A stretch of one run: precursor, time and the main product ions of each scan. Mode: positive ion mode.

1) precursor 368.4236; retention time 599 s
strong (>30%): 368.4219
medium (5-30%): 97.0674 109.1032 157.1001 183.1829 262.9847 324.1783 324.3303 325.3289 326.3311

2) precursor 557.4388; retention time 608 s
strong (>30%): 557.4341
medium (5-30%): 110.9675 118.0301 189.0465 233.1762 235.7787 284.8144 354.4232 389.3433 555.3685

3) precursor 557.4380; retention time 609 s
strong (>30%): 557.4401
medium (5-30%): 87.0431 95.0860 139.1265 146.0284 235.1353 242.8422 282.0144 385.1697 501.0368

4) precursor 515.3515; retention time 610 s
strong (>30%): 513.4127 515.3554
medium (5-30%): 135.1183 139.0703 335.7621 341.1195 389.3397 435.2923 457.2786 512.5238

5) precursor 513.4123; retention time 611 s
strong (>30%): 513.4105
medium (5-30%): 90.0621 121.1064 138.0665 153.0507 186.0360 239.1407 291.8090 336.8158 426.7978

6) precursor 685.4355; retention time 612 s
strong (>30%): 685.4324
medium (5-30%): 87.0449 111.0785 146.9089 160.9986 184.0727 190.8984 284.8456 501.1614 666.5087

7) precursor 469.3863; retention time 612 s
strong (>30%): 469.3855
medium (5-30%): 107.0863 132.9894 134.0276 171.1364 177.1115 284.8255 345.1109 407.1741 463.6984

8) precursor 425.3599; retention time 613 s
strong (>30%): 425.3629
medium (5-30%): 117.9918 166.1134 185.8869 200.9369 242.8515 324.3292 340.2024 345.6615 368.4282

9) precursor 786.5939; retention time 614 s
strong (>30%): 184.0738
medium (5-30%): 184.0404 185.0780 185.0977 186.0793 285.8094 345.1960 346.7674 481.2578 786.6000

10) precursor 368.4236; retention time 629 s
strong (>30%): 368.4248
medium (5-30%): 69.0383 91.0608 134.9980 143.9888 194.1172 244.2223 284.2987 324.3234 325.3451

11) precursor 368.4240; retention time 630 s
strong (>30%): 324.3248 368.4241
medium (5-30%): 133.0900 184.9147 273.7465 303.1008 324.3730 325.3313 333.7973 349.3216

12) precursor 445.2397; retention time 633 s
strong (>30%): 445.2410
medium (5-30%): 178.9734 232.9941 256.2621 387.2438 398.1195 399.2365 399.2864 401.2431 443.3222

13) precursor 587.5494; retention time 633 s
strong (>30%): 587.5450
medium (5-30%): 118.0911 184.8907 223.9952 233.1853 278.1917 295.1118 430.2800 509.0328 541.3458

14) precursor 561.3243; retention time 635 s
strong (>30%): 515.3117 559.3804 559.5139 561.3244
medium (5-30%): 155.0367 222.8632 257.8143 350.9590 358.7590 392.9862

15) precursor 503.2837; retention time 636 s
strong (>30%): 503.2830
medium (5-30%): 118.9808 126.0272 134.0208 184.9018 252.8784 335.2127 399.2218 401.2557 501.3726

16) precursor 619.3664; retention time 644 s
strong (>30%): 619.3703
medium (5-30%): 115.0842 148.9835 287.0004 355.7910 472.3382 559.5186 560.5170 616.4769 616.5753

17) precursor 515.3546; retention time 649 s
strong (>30%): 515.3528
medium (5-30%): 146.9064 184.8866 237.0808 262.0156 285.8193 291.7992 354.3035 365.9520 454.9053

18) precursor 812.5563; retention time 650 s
strong (>30%): 87.0443 200.1209 216.9180 226.9460 242.9259 258.1624 308.8702 313.7418 649.4070 812.5499

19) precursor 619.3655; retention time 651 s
strong (>30%): 619.3683
medium (5-30%): 115.0757 238.9917 247.0891 560.5020 560.5645 574.3792 578.0370 617.3771 617.4153

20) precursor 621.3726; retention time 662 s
strong (>30%): 313.1802 314.1844 554.3902 619.3636
medium (5-30%): 134.0178 147.0120 205.0454 418.1924 619.4244 621.3672

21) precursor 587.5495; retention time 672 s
strong (>30%): 587.5456
medium (5-30%): 80.9456 157.1103 158.9620 162.9998 181.9563 206.8891 276.9334 323.9998 565.3896

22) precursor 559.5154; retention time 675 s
strong (>30%): 559.5149
medium (5-30%): 89.9506 162.0542 183.0641 216.9114 218.9215 272.9609 411.4158 441.3673 515.3180

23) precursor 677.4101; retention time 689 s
strong (>30%): 677.4074
medium (5-30%): 129.0920 148.9088 159.0278 216.9244 226.9469 272.8641 290.8973 402.9549 553.8844

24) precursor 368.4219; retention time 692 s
strong (>30%): 324.3226 368.4233
medium (5-30%): 162.9992 176.0726 183.1839 184.8846 184.9819 185.8914 309.3406 325.3275

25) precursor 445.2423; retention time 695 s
strong (>30%): 399.2358 445.2426
medium (5-30%): 90.9777 142.9417 184.8895 199.0735 341.1976 345.1377 443.3350 443.3807

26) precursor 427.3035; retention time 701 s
strong (>30%): 427.3019
medium (5-30%): 90.9763 129.0938 158.9656 162.9922 226.9515 260.8040 381.2706 384.2379 416.0992

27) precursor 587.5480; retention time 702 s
strong (>30%): 587.5502
medium (5-30%): 80.9478 135.0051 197.0783 216.9251 217.0848 225.0945 234.0788 245.0061 522.7358

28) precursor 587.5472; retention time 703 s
strong (>30%): 587.5461
medium (5-30%): 89.9943 135.1185 158.9622 170.9677 184.8883 192.9037 213.1201 267.0629 272.9357

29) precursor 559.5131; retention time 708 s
strong (>30%): 559.5153
medium (5-30%): 158.9630 162.9915 176.0383 226.9492 331.8491 428.8363 435.6927 515.3181 516.3287

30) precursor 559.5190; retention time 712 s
strong (>30%): 559.5175
medium (5-30%): 158.9637 175.0313 216.9284 226.9525 230.2214 322.8076 363.9339 539.9069 557.4946

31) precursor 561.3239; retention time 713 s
strong (>30%): 559.3807 559.5154 561.3232
medium (5-30%): 115.9620 162.9985 206.8916 206.9516 318.9454 387.0086 515.3172

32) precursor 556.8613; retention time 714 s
strong (>30%): 133.0885 216.9240 226.9531 257.2749 313.3680 362.9308 421.0110 447.7298 476.9926 538.5041

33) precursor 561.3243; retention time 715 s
strong (>30%): 559.3809 559.5159 561.3268
medium (5-30%): 140.9751 226.9480 288.1488 459.2985 515.3141 558.3320 559.4357

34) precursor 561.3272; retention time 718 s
strong (>30%): 559.3799 559.5180 561.3238
medium (5-30%): 108.9061 226.9489 352.0991 446.9859 448.1761 515.3114 515.3421

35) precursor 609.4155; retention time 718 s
strong (>30%): 87.0476 166.1003 216.9261 226.9492 229.1534 302.9627 306.0047 346.8705 374.8848 391.0669

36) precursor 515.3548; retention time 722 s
strong (>30%): 515.3569
medium (5-30%): 93.0715 132.9829 226.8940 272.9689 315.0043 327.2038 445.0314 512.5072 513.4136

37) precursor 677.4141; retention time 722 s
strong (>30%): 677.4083
medium (5-30%): 90.9739 173.1163 184.8994 216.9360 270.9594 290.9953 383.1603 423.2715 631.3993

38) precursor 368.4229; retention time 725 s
strong (>30%): 324.3226 368.4236
medium (5-30%): 135.1200 137.1331 147.1228 161.1366 190.0475 265.2324 325.3250 326.3315

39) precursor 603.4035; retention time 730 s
strong (>30%): 603.4083
medium (5-30%): 107.9641 164.9236 184.8859 196.9939 216.9172 261.1628 311.0459 342.7652 537.3464

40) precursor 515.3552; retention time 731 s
strong (>30%): 515.3498
medium (5-30%): 134.0252 198.9971 284.2751 289.1221 304.9868 319.1765 412.2758 442.9189 453.2447

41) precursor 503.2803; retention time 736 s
strong (>30%): 503.2827
medium (5-30%): 120.0041 165.0084 184.8880 252.8740 266.9715 309.1321 371.1535 457.2707 458.2958

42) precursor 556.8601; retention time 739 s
strong (>30%): 96.9227 158.9625 186.2257 216.9235 218.9162 286.0849 352.8048 355.0748 509.4999 542.1787

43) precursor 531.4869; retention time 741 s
strong (>30%): 531.4865
medium (5-30%): 90.9770 120.9972 135.0022 158.9650 162.0534 226.9538 283.2515 337.1264 381.7877

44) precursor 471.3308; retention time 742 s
strong (>30%): 471.3322
medium (5-30%): 121.9942 135.0031 164.9628 218.0822 341.8255 343.2383 386.9477 425.2791 455.1736

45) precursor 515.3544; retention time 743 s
strong (>30%): 515.3572
medium (5-30%): 86.0981 158.9624 184.8847 187.0490 222.9824 256.2723 340.8890 371.1659 513.3803

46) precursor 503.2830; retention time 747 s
strong (>30%): 503.2811
medium (5-30%): 162.0475 221.0011 231.0658 244.9290 321.1482 399.2281 406.0649 457.2803 501.3286

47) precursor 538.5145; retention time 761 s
strong (>30%): 264.2636
medium (5-30%): 252.2658 256.2568 265.2694 281.2917 282.2781 309.7304 331.9849 415.7908 535.3015

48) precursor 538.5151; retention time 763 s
strong (>30%): 264.2660
medium (5-30%): 175.1053 232.9802 252.2649 263.9375 265.2696 282.2738 283.2786 454.7935 491.4988

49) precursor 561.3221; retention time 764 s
strong (>30%): 90.9783 158.9635 559.3823 559.5140 561.3234
medium (5-30%): 162.0542 221.0104 232.8905 303.2357 515.3230

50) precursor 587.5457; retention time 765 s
strong (>30%): 158.9635 216.9211 587.5476
medium (5-30%): 120.0081 132.9874 226.9523 257.2552 285.8118 432.0042 472.9846

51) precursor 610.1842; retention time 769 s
strong (>30%): 221.0834 285.0137 299.0625 355.0712 356.0731
medium (5-30%): 149.0450 239.0914 286.0075 357.0725 415.0325

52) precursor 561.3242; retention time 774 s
strong (>30%): 559.3801 559.5194 561.3215
medium (5-30%): 120.9859 262.2439 290.9637 299.0037 310.3023 515.3159 536.8730

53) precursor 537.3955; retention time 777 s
strong (>30%): 537.3952
weak (<5%): 251.1300 282.2790 309.7127 353.7914 369.2015 375.7096 412.9910 481.7114 489.8320

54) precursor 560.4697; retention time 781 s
strong (>30%): 233.1944 285.1306 330.8336 361.9473 371.1648 397.1918 457.2739 515.3092 516.3242 555.8016

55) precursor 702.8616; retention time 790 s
strong (>30%): 226.9496 362.9258
medium (5-30%): 90.9800 158.9622 207.9819 216.9213 345.7449 430.9109 684.0114 700.4385

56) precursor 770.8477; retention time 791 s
strong (>30%): 226.9500 362.9239
medium (5-30%): 158.9629 226.7999 294.9363 354.8153 363.9330 430.9131 432.9177 498.8958

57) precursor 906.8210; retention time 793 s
strong (>30%): 226.9506 362.9244 430.9098 498.8979
medium (5-30%): 158.9576 283.0119 294.9334 362.9731 566.8794 634.8756

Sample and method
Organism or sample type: Mus musculus
Acquired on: maXis
Preparation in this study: Frozen duodenum extracted with methanol-water (7:3); reverse-phase C18 LC-MS on a Bruker maXis impact HD, electrospray positive mode.
Sample: extract: methanol-water (7:3); material: duodenum tissue; genotype: specific pathogen free; method: C18 reverse phase, ESI positive, maXis impact HD
Dataset: GF vs. SPF Mouse Duodenum
